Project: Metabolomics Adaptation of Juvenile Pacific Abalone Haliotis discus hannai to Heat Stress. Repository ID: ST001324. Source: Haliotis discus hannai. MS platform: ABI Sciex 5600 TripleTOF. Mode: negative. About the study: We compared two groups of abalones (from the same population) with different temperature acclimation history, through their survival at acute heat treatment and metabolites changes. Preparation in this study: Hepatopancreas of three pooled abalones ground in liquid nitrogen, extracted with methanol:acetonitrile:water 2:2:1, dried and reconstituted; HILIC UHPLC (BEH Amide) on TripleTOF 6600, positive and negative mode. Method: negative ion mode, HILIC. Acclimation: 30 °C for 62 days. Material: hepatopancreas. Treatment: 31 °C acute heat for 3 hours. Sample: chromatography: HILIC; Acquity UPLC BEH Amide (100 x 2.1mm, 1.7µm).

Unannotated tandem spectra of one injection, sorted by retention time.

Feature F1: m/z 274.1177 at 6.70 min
BIG PEAKS: [145.065]
MID-SIZE PEAKS: [42.001; 59.010; 60.015; 70.031; 73.034; 81.039; 83.053; 84.042; 100.075; 101.078; 109.041; 112.038; 127.060; 128.036; 130.094; 187.111; 194.094; 212.104; 214.110; 215.090; 230.115]

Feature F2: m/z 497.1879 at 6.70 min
BIG PEAKS: [41.997; 58.028; 59.016; 61.991; 78.958; 85.065; 87.004; 89.023; 96.956; 113.022; 127.041; 130.091; 141.065; 143.078; 166.024; 174.033; 183.001; 204.042; 294.068; 333.048; 342.048; 347.130]

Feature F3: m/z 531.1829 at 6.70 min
BIG PEAKS: [78.918; 119.034; 411.104]
MID-SIZE PEAKS: [61.993; 71.014; 89.023; 101.033; 113.025; 127.041; 131.027; 142.043; 145.053; 157.011; 161.047; 179.059; 189.041; 333.081; 351.087; 468.318; 513.157; 513.271; 531.191]

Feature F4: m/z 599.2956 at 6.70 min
BIG PEAKS: [366.178]
MID-SIZE PEAKS: [87.009; 170.040; 351.084; 410.195; 531.200]
SMALL PEAKS: [175.022; 177.075; 179.051; 201.092; 234.056; 265.116; 301.115; 307.063; 341.181; 367.123; 392.196; 397.115; 435.117; 468.297; 521.246; 555.273]

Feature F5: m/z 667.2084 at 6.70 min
BIG PEAKS: [623.144]
MID-SIZE PEAKS: [366.173; 579.128]
SMALL PEAKS: [59.018; 327.122; 331.066; 371.054; 512.979; 522.096; 530.083; 533.006; 539.296; 547.009; 547.117; 555.058; 555.276; 561.136; 562.826; 566.141; 577.310; 599.284; 649.155]

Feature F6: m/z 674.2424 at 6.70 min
BIG PEAKS: [557.139; 594.244]
MID-SIZE PEAKS: [61.987; 102.025; 110.022; 116.078; 116.969; 135.179; 141.015; 193.038; 195.211; 243.024; 342.022; 430.151; 579.094; 611.389; 614.175; 623.158; 638.075; 656.091; 656.203; 667.185]

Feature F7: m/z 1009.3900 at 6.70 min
BIG PEAKS: [545.163; 674.209]

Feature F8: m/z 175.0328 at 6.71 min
BIG PEAKS: [59.011]
MID-SIZE PEAKS: [138.940]
SMALL PEAKS: [55.018; 57.004; 60.023; 60.975; 65.016; 71.021; 72.960; 81.001; 87.011; 88.003; 100.933; 113.063; 115.074; 117.028; 132.979]

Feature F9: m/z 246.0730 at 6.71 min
BIG PEAKS: [145.097]
MID-SIZE PEAKS: [59.017; 61.990; 73.044; 83.012; 100.042; 114.014; 116.932; 122.021; 128.069; 130.089; 133.061; 145.829; 149.981; 158.134; 167.981; 175.085]

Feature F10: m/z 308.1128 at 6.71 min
BIG PEAKS: [61.988; 128.033; 146.042]
MID-SIZE PEAKS: [41.997; 42.998; 59.017; 72.006; 75.007; 78.954; 82.024; 85.979; 101.022; 102.055; 111.008; 112.029; 114.054; 124.005; 126.061; 132.039; 134.018; 165.069; 200.047]

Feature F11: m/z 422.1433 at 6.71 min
BIG PEAKS: [143.046; 218.076; 272.093; 306.081; 359.180; 386.238]
MID-SIZE PEAKS: [61.989; 120.008; 126.046; 128.034; 146.053; 152.027; 153.067; 160.008; 165.053; 166.096; 179.046; 210.093; 211.987; 254.081; 283.241; 288.055]

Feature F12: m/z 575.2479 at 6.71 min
BIG PEAKS: [122.973]
MID-SIZE PEAKS: [61.990; 113.022; 144.066; 157.011; 163.055; 185.047; 188.095; 241.070; 306.078; 433.082; 455.153; 459.224; 460.203; 496.189; 512.361; 514.967; 531.194; 557.179]
SMALL PEAKS: [367.128; 375.147; 382.909]

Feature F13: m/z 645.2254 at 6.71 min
BIG PEAKS: [565.242]
MID-SIZE PEAKS: [401.161; 477.179; 521.207; 526.134; 582.383; 583.194; 601.157]
SMALL PEAKS: [113.025; 256.094; 313.111; 331.120; 419.178; 464.191; 482.113; 575.175; 627.192; 643.197]

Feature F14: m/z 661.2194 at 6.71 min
BIG PEAKS: [645.187]
MID-SIZE PEAKS: [443.248; 477.185; 573.259; 581.240; 597.170; 617.286; 643.208]
SMALL PEAKS: [209.031; 277.083; 496.918; 501.144; 521.211; 565.245; 572.095; 583.190; 598.373; 599.195; 601.030; 617.146; 644.138; 659.259]

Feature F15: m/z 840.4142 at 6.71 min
BIG PEAKS: [607.289; 661.191]
MID-SIZE PEAKS: [154.058; 182.988; 185.091; 199.079; 273.104; 390.025; 448.116; 453.170; 462.168; 469.161; 478.187; 481.749; 500.091; 557.036; 583.767; 589.264; 597.156; 661.343; 676.064; 677.307]

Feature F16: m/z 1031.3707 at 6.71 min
BIG PEAKS: [607.299; 840.356]
MID-SIZE PEAKS: [113.025; 204.095; 222.002; 271.071; 336.035; 344.245; 437.098; 446.099; 475.002; 493.073; 559.118; 567.148; 614.078; 664.096; 669.194; 681.277; 710.095; 968.352; 969.196; 1028.072]

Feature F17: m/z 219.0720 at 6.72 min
BIG PEAKS: [88.039]
MID-SIZE PEAKS: [59.017; 61.022; 61.988; 66.012; 71.014; 73.037; 74.028; 81.038; 90.972; 92.023; 96.010; 113.057; 114.995; 117.022; 131.002; 132.031; 138.997; 157.061; 174.055]

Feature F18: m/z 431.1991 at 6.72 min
BIG PEAKS: [59.014; 61.988; 351.239; 369.242]
MID-SIZE PEAKS: [124.007; 137.066; 169.057; 173.003; 179.046; 187.067; 200.051; 257.141; 279.133; 293.105; 297.153; 315.160; 316.149; 333.212; 349.114; 368.208; 371.232; 387.141]

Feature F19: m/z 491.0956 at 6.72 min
BIG PEAKS: [447.078]
MID-SIZE PEAKS: [60.995; 61.989; 72.993; 80.913; 87.014; 89.025; 100.039; 112.991; 125.037; 128.042; 132.032; 133.011; 134.044; 175.068; 243.013; 285.027; 315.045; 326.906; 341.121; 370.223; 403.054]

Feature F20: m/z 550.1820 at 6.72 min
BIG PEAKS: [61.990; 153.000]
MID-SIZE PEAKS: [243.024; 370.120; 370.978; 430.153; 431.010; 458.098; 487.263; 491.080; 532.159; 548.469]
SMALL PEAKS: [78.966; 100.038; 113.031; 124.004; 141.014; 157.088; 158.849; 167.019; 171.003; 202.040]

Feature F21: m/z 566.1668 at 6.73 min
BIG PEAKS: [550.152]
MID-SIZE PEAKS: [61.991; 78.966; 79.955; 85.029; 101.026; 112.037; 113.021; 115.042; 152.990; 154.104; 154.994; 164.038; 165.025; 176.068; 179.048; 305.056; 366.173; 486.126; 522.211; 531.151; 548.179]

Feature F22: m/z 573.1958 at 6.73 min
BIG PEAKS: [61.989; 175.029; 513.147; 529.220; 566.147]
MID-SIZE PEAKS: [90.982; 100.983; 111.014; 113.027; 128.029; 143.036; 200.047; 402.152; 427.090; 432.897; 436.724; 446.704; 450.213; 495.156; 514.141; 523.207; 528.047]

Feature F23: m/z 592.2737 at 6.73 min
BIG PEAKS: [135.028; 232.093]
MID-SIZE PEAKS: [61.990; 87.007; 136.030; 416.151; 573.171]
SMALL PEAKS: [72.991; 74.022; 88.985; 92.026; 122.999; 124.000; 168.041; 188.068; 214.085; 301.149; 371.135; 383.095; 438.120; 556.101; 574.207]

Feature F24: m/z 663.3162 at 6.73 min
BIG PEAKS: [303.130]
MID-SIZE PEAKS: [259.098; 663.313]
SMALL PEAKS: [83.013; 136.023; 144.065; 188.083; 232.082; 273.016; 275.088; 302.196; 321.068; 329.130; 341.100; 342.022; 425.100; 592.245; 603.205; 619.305; 645.176; 645.312; 654.289]

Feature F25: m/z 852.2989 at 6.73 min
BIG PEAKS: [119.037; 124.008; 133.993; 202.008; 263.015; 285.124; 303.130; 307.099; 321.131; 322.018; 322.136; 331.017; 372.172; 456.055; 480.275; 480.715; 519.056; 521.200; 529.190; 558.001; 808.273; 830.412]

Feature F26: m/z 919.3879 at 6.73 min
BIG PEAKS: [852.240]
MID-SIZE PEAKS: [238.997; 304.019; 349.112; 434.041; 451.182; 465.094; 483.088; 497.256; 517.265; 554.114; 556.174; 761.033; 777.085; 780.524; 782.013; 794.560; 795.305; 799.130; 803.175; 807.306; 829.145]

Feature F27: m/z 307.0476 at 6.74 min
BIG PEAKS: [61.988; 78.959; 195.011]
MID-SIZE PEAKS: [59.019; 71.014; 73.027; 74.005; 80.915; 84.977; 89.021; 96.970; 100.039; 111.016; 112.055; 113.028; 115.003; 117.930; 132.031; 150.989; 177.002; 225.014; 244.118]

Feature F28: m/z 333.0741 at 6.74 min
BIG PEAKS: [61.986]
MID-SIZE PEAKS: [152.995]
SMALL PEAKS: [59.011; 63.991; 71.010; 78.956; 82.031; 85.033; 87.014; 88.008; 96.960; 99.061; 103.053; 104.039; 145.045; 150.980; 157.016; 170.998; 188.946; 241.015; 270.925; 273.146]

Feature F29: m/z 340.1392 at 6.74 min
BIG PEAKS: [59.013; 60.020; 61.990; 71.015; 72.995; 74.021; 80.956; 83.051; 85.037; 87.010; 88.012; 95.046; 96.006; 103.003; 113.027; 119.031; 125.023; 142.049; 153.000; 175.992; 197.063; 248.933]

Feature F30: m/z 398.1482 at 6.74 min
BIG PEAKS: [116.033]
MID-SIZE PEAKS: [61.989; 74.024; 140.035]
SMALL PEAKS: [59.013; 72.048; 83.050; 89.021; 96.043; 101.026; 119.037; 124.004; 138.051; 179.023; 200.053; 221.062; 240.119; 371.021; 371.246]
